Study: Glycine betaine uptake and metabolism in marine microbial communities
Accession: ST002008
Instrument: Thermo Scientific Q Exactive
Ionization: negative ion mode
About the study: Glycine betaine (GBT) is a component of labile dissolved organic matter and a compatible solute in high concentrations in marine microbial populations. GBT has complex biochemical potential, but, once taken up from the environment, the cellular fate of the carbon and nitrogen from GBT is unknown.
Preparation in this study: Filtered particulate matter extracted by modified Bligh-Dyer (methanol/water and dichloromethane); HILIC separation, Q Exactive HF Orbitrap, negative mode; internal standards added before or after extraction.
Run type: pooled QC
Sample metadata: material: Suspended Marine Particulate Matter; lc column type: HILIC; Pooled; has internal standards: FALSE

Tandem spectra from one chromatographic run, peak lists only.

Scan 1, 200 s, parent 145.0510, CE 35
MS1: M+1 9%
* 66.023	30
* 76.978	34
* 99.081	51
* 118.040	100

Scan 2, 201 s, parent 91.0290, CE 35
* 50.002	4
* 59.966	11
* 74.990	100
* 75.961	4
* 91.029	7

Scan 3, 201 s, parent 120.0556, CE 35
* 57.612	22
* 78.578	20
* 108.014	26
* 120.056	100

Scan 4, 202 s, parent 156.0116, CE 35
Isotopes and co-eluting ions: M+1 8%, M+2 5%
* 78.972	4
* 79.980	6
* 92.049	69
* 156.012	100

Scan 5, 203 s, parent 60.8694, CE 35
* 60.992	100

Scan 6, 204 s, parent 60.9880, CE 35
* 60.992	100

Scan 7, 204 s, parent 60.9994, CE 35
* 60.992	100

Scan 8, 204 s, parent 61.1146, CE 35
* 60.967	1
* 60.992	100

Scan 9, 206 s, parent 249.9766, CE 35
* 54.961	2
* 60.912	2
* 64.073	2
* 79.024	2
* 85.089	2
* 121.050	2
* 194.797	2
* 239.804	2
* 249.977	100

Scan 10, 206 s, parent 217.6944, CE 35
* 50.865	98
* 54.154	100
* 170.315	88

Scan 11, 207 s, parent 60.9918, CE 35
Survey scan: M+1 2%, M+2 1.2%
* 60.967	1
* 60.992	100

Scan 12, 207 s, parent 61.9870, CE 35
* 60.992	1
* 61.987	100
* 61.995	57
